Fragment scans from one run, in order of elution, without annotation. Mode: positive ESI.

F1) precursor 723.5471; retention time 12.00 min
tall: 723.5522
medium: 687.5172	719.4687	720.4759	721.4778	721.5341
short: 134.0993	137.0661	146.1132	158.1320	162.1386	191.0217	193.0944	193.1275	195.1042	197.0918	237.1108	241.1273	249.0888	289.1727	297.1834	306.1212	444.1531	661.4652	685.4374	687.5993	690.5598	720.5609

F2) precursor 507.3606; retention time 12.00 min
tall: 507.3658
medium: 108.0764	166.0867	167.0898	193.1275	505.3471	505.4276
short: 226.1613	273.1734	350.3062	395.2376	445.8935

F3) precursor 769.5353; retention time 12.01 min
tall: 184.0727	714.4919	767.6003	769.5343
medium: 100.1095	125.0009	146.1171	288.1605	289.1545	306.1741	332.1508	334.1666	335.1646	343.2030	421.2513	430.2876	486.3553	515.2402	516.2466	535.2621	536.2769	600.3682	602.3659	712.4783	765.5692	766.4892	766.5485	767.5328

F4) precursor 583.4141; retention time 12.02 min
tall: 225.0756
medium: 151.0748	152.0784	161.0608	179.0692	197.0805	207.0651	226.0816	281.1397	299.1508	411.2719	583.4127
short: 133.0622	135.1147	180.0718	183.1163	189.0542	198.0838	201.1579	208.0695	221.1404	264.1232	282.1484	300.1502	412.2775	441.3268	581.3066	581.4213

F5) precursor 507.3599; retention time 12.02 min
tall: 166.0851	507.3629
medium: 504.3876	505.3433	505.3888
short: 167.0886	185.9781	247.2054	505.4330

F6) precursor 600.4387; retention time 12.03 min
tall: 179.0705	207.0650	225.0743	411.2743
medium: 151.0747	161.0596	163.0717	189.0563	197.0828	208.0644	281.1393	282.1369	299.1497	300.1551	381.1620	412.2774	433.2556	467.3361	493.2773	523.3955	524.4033	545.3810	583.4138	597.3035	597.4346	598.4498	600.4311
short: 133.0630

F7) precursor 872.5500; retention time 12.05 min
tall: 593.2744	872.5530
medium: 344.1847	372.1754	390.1907	533.2540	535.2603	592.2693	594.2770	595.2722	700.4014	812.5197	813.5513
short: 145.1023	242.1162	282.1537	326.1747	369.2641	459.2198	505.2258	521.9922	534.2597	619.3624	869.6250	870.4429	870.5462	870.6455	870.7635

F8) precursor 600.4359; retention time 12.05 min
tall: 207.0644	225.0762	411.2719
medium: 151.0740	161.0582	179.0694	180.0712	189.0542	281.1370	299.1507	412.2783	433.2533	493.2786	523.3961	545.3781	597.4521
short: 133.0673	137.0636	163.0778	197.0814	226.0781	282.1475	287.1664	321.1282	378.1908	490.3119	597.4076	598.4420

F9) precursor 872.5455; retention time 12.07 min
tall: 872.5526
medium: 372.1783	390.1866	592.2697	593.2753	594.2763	812.5370
short: 326.1734	344.1804	349.1735	354.1698	355.1764	392.2014	460.2307	464.2586	521.3203	533.2540	535.2704	548.2793	595.2822	605.4019	606.4186	700.4150	701.4318	752.5081	813.5450	869.5792	870.5887

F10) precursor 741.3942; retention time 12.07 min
tall: 535.2693	536.2715	741.4025
medium: 446.3000
short: 107.0816	134.0975	147.1211	177.1593	189.1268	197.2507	226.1795	253.0658	271.0716	279.1974	383.2098	390.2679	401.3077	461.3705	507.2778	515.2416	534.2676	535.8376	537.2778	737.4885	738.5373	738.6250	739.4645	739.5413

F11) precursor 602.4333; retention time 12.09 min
tall: 207.0651	225.0759	602.4396
medium: 161.0598	179.0703	189.0550	433.2560	490.3122	493.2778	545.3802	600.4221
short: 133.0643	151.0750	163.0780	197.0807	208.0693	226.0806	281.1368	299.1506	321.1306	376.1740	377.1895	378.1845	411.2737	434.2577	488.2969	489.3046	546.3861

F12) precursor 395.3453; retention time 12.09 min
tall: 395.3470
medium: 393.2110
short: 121.0638	137.1310	139.1458	159.0912	175.1147	177.1648	361.3830	393.3205

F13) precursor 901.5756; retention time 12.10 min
tall: 563.2687	591.2581	623.2835	901.5833
medium: 531.2429	559.2299	560.2274	581.2917	592.2628	607.2944	622.2709	624.2944	730.4425	841.5625	842.5832	898.4639	898.6538	899.4990	899.6328
short: 363.2572	515.2578	535.2507	595.2930	733.4187	786.6989	845.5238	846.5754	869.5643

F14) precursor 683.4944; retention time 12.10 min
tall: 262.1431	308.1519	519.3637	520.3663	628.4546	683.4958
medium: 143.0881	147.1140	174.1335	216.1023	216.1342	225.0732	244.1339	260.1239	288.1251	290.1372	309.1458	384.2574	399.2387	402.1812	494.3497	514.3129	516.3345	574.3326	626.4447	669.5298	680.5541	681.4634

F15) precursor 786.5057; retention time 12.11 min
tall: 786.5126
medium: 300.1601	318.1703	328.1536	346.1666	614.3645	726.4929	727.5095
short: 254.1527	256.1698	272.1673	273.1537	282.1485	310.1444	347.1697	364.1761	554.3441	615.3846	666.4725	667.4677	674.3859	675.3864	705.5483	728.5229	783.4107	784.4222	784.5420	784.6022

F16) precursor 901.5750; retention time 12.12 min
tall: 591.2574	623.2853	901.5823
medium: 66.0336	137.0948	531.2347	532.2471	559.2288	563.2631	564.2729	581.2750	592.2610	607.2505	622.2746	624.2850	625.2547	625.2975	670.4495	838.6556	897.6887	899.5436	899.5905
short: 102.0611	593.2706	606.2904	607.2912	673.3850	840.5567

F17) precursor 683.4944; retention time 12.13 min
tall: 519.3671	683.4959
medium: 100.1135	219.0967	226.1453	227.1304	242.1414	244.1306	280.1568	288.1215	290.1328	335.2221	339.2281	407.2295	431.2415	458.8585	494.3435	514.3119	516.3344	520.3660	573.9874	574.3349	626.4213	628.4524	669.5747	679.5035	680.4858	681.5588

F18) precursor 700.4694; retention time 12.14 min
tall: 700.4776
medium: 256.1325	320.1508	640.4541
short: 155.1427	173.1116	177.1358	221.0777	228.1351	249.0700	255.8418	257.1318	258.1437	261.1047	274.1444	292.1528	300.1640	302.1387	322.1624	357.1927	361.1504	420.2259	528.3344	529.3295	588.3512	596.2800	697.5378	698.5164

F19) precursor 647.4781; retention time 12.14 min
tall: 647.4860
medium: 606.2911	644.4963	645.4707
short: 109.0961	145.1091	147.0827	149.1377	154.0867	156.0784	198.1257	199.1279	240.1384	271.1557	305.1731	306.1754	333.2053	334.2065	335.2158	389.2300	407.3830	473.4589	502.2417	552.2678	585.4125	631.4780	644.4334	645.3173

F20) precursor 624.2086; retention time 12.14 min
tall: 494.1537	624.2147
medium: 308.2257	467.1287	468.1265	493.0998	495.1612	496.1563	497.1552	498.1625	552.1899	595.1798	596.1710	596.2163	598.2189	621.4449
short: 165.1177	340.3565	357.2956	466.1243	483.1503	499.1657	534.1431	548.8437	568.1871	621.3755	622.4370	622.4858

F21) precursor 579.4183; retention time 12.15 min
tall: 579.4239
medium: 192.1395	218.1168	225.0763	262.1099	262.2535	264.1249	281.1397	411.2648	522.3740	523.4036	549.2855	553.2766	561.4050	577.3141
short: 175.1477	190.1182	191.1078	193.0899	221.1338	234.1129	299.1446	300.1448	336.1775	338.2022	339.2067	521.3840	554.2970

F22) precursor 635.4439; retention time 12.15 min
tall: 633.4310	635.4519
medium: 158.1078	521.3133	523.3175	632.4611	633.3334
short: 97.1057	114.0537	119.0824	121.1049	157.1048	159.1215	173.1355	175.1464	179.1026	238.1686	275.1968	303.2291	347.1902	420.3134	421.2159	522.3099	524.3292	619.5302	632.3571	633.5582

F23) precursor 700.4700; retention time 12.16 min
tall: 700.4756
medium: 256.1341	274.1439	292.1512	302.1372	320.1497	528.3286	640.4533
short: 109.1049	165.0545	177.1268	219.1344	220.1410	228.1388	229.1333	246.1485	257.1413	258.1515	261.1107	284.1253	321.1526	416.2006	529.3300	530.3317	584.3911	588.3503	589.3542	641.4603

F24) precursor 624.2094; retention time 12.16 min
tall: 494.1525	624.2151
medium: 177.0721	466.1136	467.1284	495.1507	496.1580	497.1547	509.1753	595.1781	596.2253	597.2147
short: 185.0871	340.3545	468.1238	480.1424	481.1351	494.5367	498.1639	522.1393	550.1937	568.1836	582.1884	583.1895	596.1857	609.1779	620.4675	622.4626

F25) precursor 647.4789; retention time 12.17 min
tall: 647.4858
medium: 335.2189	611.5229	644.4807	644.5511	645.4153
short: 145.1042	155.0729	171.0680	188.1446	205.0883	260.1074	261.0774	268.2177	297.1088	301.2115	305.1797	341.2313	346.2784	365.2271	390.2493	397.2871	420.1277	486.2100	521.3441	643.5782	644.3265	645.4733

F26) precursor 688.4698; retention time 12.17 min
tall: 686.4566	688.4777
medium: 111.0428	173.1322	177.0915	194.1374	201.1589	210.1359	233.0775	253.1573	262.1612	299.0670	387.3082	404.2055	409.2473	421.2921	514.3068	515.3167	516.3255	527.1765	535.2734	626.4399	627.4399	631.4216	680.8566	685.4362	685.5134	686.3558

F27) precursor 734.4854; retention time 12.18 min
tall: 561.3439	734.4915
medium: 135.0778	144.0806	144.0974	183.2194	207.1019	233.0903	235.0998	243.1232	271.0880	279.0848	307.1574	423.3083	424.2855	437.3116	449.2123	449.2452	478.2729	569.3177	621.3599	622.3641	673.4613	675.4777	730.5371	731.5670	732.3803	732.5580

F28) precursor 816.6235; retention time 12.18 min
tall: 816.6293
medium: 759.5100
short: 111.0847	136.1133	149.0980	184.0702	188.0862	295.2375	303.2027	316.1893	323.1069	362.2941	376.2297	516.2482	519.3643	647.3784	658.3622	691.4602	699.4834	704.4376	757.5339	760.4949	786.6207	796.6259	812.5993	813.5468	814.5599	814.6586

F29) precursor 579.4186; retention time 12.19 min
tall: 579.4225
medium: 193.0836	521.3741	577.3979	577.4334
short: 46.9516	163.1073	190.1230	235.0873	235.1292	236.1222	262.2548	264.1197	277.2122	282.1302	282.2416	295.2238	299.1529	300.2913	323.2574	339.1967	445.3094	503.2572	549.2861	561.4158	564.4775	565.4874	576.4155

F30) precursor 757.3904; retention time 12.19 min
tall: 535.2712	757.3983
medium: 534.2620	536.2781	537.2711	647.4485	648.4564	754.4180
short: 97.0115	146.1160	147.1211	164.0739	191.0630	207.0641	247.1669	293.1157	335.1800	452.3035	607.2823	700.5093	730.6093	753.3914	753.5899	754.5027	754.5605	754.7316	755.4099	755.5504

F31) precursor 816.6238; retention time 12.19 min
tall: 816.6316
medium: 647.3757	759.5012	814.5482
short: 136.1083	146.1169	169.1257	203.0949	233.1238	238.1496	287.0860	305.0882	323.1015	331.1951	360.1716	402.2627	421.9494	461.2338	482.3918	519.3570	644.4156	757.5521	760.5062	785.5986	786.6144	807.0272	813.5410	813.6362

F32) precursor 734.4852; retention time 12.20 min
tall: 734.4915
medium: 146.1193	253.0647	254.0726	279.0858	383.2037	402.2405	417.3074	449.2096	561.3450	603.3439	621.3559	622.3646	673.4424	673.4792	730.5436	731.3931	731.5347	732.5388	732.5894
short: 188.1216	246.1904	271.0778	284.1853	395.2785	405.3377	509.2427	731.4538

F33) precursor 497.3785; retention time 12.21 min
tall: 181.0488	255.1222
medium: 109.0629	153.0549	182.0531	199.0600	256.1264
short: 97.0623	97.0754	110.0656	123.1223	135.0499	137.0611	138.0589	154.0594	177.1558	183.0528	200.0613	227.1360	257.1311	311.1867	488.8827	495.3460	495.4015	497.3759

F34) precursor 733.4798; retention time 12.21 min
tall: 733.4847
medium: 233.0788	253.0730	279.0829	449.2151	561.3411	562.3445	621.3675	673.4670	729.5151	729.5692	730.5344	731.5723
short: 133.0903	191.1067	235.0982	241.0745	286.1938	379.0973	383.2237	400.2565	495.3459	519.3594	520.3670	675.4710	677.5266	729.4685	731.3762

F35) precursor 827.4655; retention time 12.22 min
tall: 535.2684	827.4730
medium: 146.1184	461.2205	515.2418	534.2587	536.2777	824.5095	825.4741	825.6389
short: 121.0654	161.1019	189.0748	275.1992	405.2616	483.2876	503.4573	516.2505	517.2551	519.3683	533.2516	577.3148	716.4318	717.4196	769.1533	823.5081	823.5682	823.6343

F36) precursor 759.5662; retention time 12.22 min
tall: 759.5712
medium: 267.1811	335.1858	519.3698	535.2710	647.4497	648.4518	756.5437	757.3845	757.4789
short: 137.0944	149.0695	183.9766	256.2328	311.0772	320.1588	336.1793	396.2360	507.2647	517.3070	532.3596	535.3201	537.2702	563.3062	565.2905	732.5413	743.5886	756.4099

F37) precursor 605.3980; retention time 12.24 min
tall: 603.3857	603.4603	605.4048
medium: 207.0664	225.0724	545.3851	590.4891	602.4371
short: 108.0815	134.0913	161.0575	161.1320	183.1115	186.0786	226.0864	262.2523	310.2760	312.2934	323.2588	381.1602	397.2941	432.3072	436.3152	461.2723	490.3056	519.3468	585.4664	586.5913

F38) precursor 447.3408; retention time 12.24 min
tall: 447.3429
short: 95.0857	131.0834	165.1302	387.3298	445.2255	445.3220	445.3697

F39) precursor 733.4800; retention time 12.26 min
tall: 733.4865
medium: 509.2387	561.3400	562.3411	621.3622	673.4637	730.5227	731.5579
short: 146.1159	181.0517	191.0721	199.0928	207.1031	223.1333	235.0929	253.0699	279.0857	293.1778	297.0938	337.0849	431.1932	449.2085	450.2165	519.3733	563.3389	622.3721	674.4653	675.4753

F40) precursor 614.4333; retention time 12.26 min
tall: 614.4384
medium: 390.1847	502.3159
short: 105.0692	118.1273	121.1003	122.0954	137.0962	192.1225	211.1460	256.1405	278.2576	285.1180	296.2497	297.2548	298.1800	303.1441	324.2846	327.2471	331.3035	335.2159	360.2771	391.1877	503.3171	504.3245	558.3782	597.5261	612.4173

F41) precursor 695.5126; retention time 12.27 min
tall: 274.1435	320.1489	506.3488	528.3304	588.3495	640.4505	653.3222	692.5138
medium: 179.1475	228.1363	229.1133	246.1489	256.1339	275.1283	284.1256	292.1595	302.1399	321.1513	324.2463	394.2256	416.2071	436.2389	445.2882	529.3381	566.3689	636.4843	691.5088	693.5059

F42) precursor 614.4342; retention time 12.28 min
tall: 614.4387
medium: 390.1903	502.3129	503.3163
short: 122.0960	161.0992	285.1163	303.1286	316.1217	324.2935	334.1283	335.2227	336.2250	360.2293	370.2623	372.1755	373.1880	391.1949	416.2735	428.2429	435.2993	504.3214	507.2763	558.3843	594.5005	596.5180	611.4373	612.4573

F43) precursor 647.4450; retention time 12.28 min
tall: 647.4500
medium: 535.3246
short: 163.0712	165.1200	173.1584	200.1032	291.2288	297.0964	305.1715	311.0702	312.0815	319.1489	352.2813	372.3739	405.1880	423.1973	424.2036	517.3043	518.3310	536.3279	537.3204	574.4581	603.3256	627.4547	644.2466	644.4875	644.5293	645.4976

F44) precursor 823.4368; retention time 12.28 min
tall: 535.2711	823.4442
medium: 536.2736
short: 137.0583	146.1174	147.1175	151.0758	203.1045	211.1482	233.1125	271.1745	489.2618	507.2774	508.2754	517.2631	534.2644	537.2756	671.3629	672.3655	673.3660	819.5336	820.5217	820.6603	820.6752	821.5443	821.6511

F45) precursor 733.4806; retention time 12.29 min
tall: 733.4855
medium: 146.1184	253.0740	279.0853	561.3376	673.4661	674.4665	731.5046	731.5712
short: 108.0804	161.1024	181.0507	305.1757	431.1971	432.3112	449.2155	450.2127	491.2218	492.3185	543.3167	562.3442	621.3624	675.4550	713.9955	730.3176	730.3773	730.5162	731.4431

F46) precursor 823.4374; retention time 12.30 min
tall: 535.2720	823.4430
medium: 536.2736
short: 137.0591	137.0949	146.1161	507.2738	517.2595	534.2620	537.2767	671.3577	672.3613	805.4296

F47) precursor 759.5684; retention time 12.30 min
tall: 759.5726
medium: 647.4465
short: 97.0586	105.0661	119.0819	133.1042	146.1133	162.1335	165.1253	184.0718	225.1682	254.0806	353.3575	363.2453	392.3130	393.1879	463.3316	496.3338	535.3206	536.3312	550.2569	597.2971	648.4452	649.4575	651.5268	659.4449	756.5718	757.5607

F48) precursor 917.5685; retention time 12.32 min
tall: 914.5957	917.5806
medium: 184.0873	255.1613	307.2321	449.7653	462.5335	503.2435	565.2529	579.2618	580.2589	581.2590	607.2631	608.2726	639.2825	640.2912	743.4296	854.5876	855.6111	856.6104	885.5609	913.6274	915.5379	915.6122
short: 131.0812	332.2747	591.2642	737.5328

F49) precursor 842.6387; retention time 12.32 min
tall: 842.6509
medium: 535.2658	812.6285	840.6349
short: 117.0681	146.1194	158.1019	161.1264	246.1874	289.1853	297.0901	325.2181	460.2690	517.2565	534.2495	536.2755	557.2482	563.3804	565.2731	567.3427	677.4239	810.6204	813.6270	829.5193	839.5198	839.5831	840.4532	840.5364

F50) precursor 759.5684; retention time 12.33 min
tall: 759.5732
medium: 647.4489	648.4537
short: 121.1000	128.0746	141.0481	146.1157	157.0999	184.0722	253.0693	255.1601	367.2833	405.1906	423.1997	516.2474	517.3071	531.3718	535.2635	535.3227	536.2668	537.3300	595.9001	614.4434	649.4577	756.5203	757.3843	757.4660	757.5524

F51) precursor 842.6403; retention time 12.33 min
tall: 842.6465
medium: 535.2723	840.6036
short: 136.1059	146.1161	217.0797	217.1034	227.2032	503.2374	520.2651	522.4922	534.2584	543.4187	549.2383	563.3961	567.3663	602.3878	672.8516	759.5601	810.6221	811.6066	812.6341	821.5423	839.5916	839.6362	840.5318

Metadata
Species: Cyanobacteria
Acquired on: maXis
Preparation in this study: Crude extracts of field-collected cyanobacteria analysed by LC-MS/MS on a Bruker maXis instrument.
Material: field-collected marine cyanobacteria crude extract
Method: maXis LC-MS/MS
Data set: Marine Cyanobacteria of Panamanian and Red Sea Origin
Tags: cyanobacteria
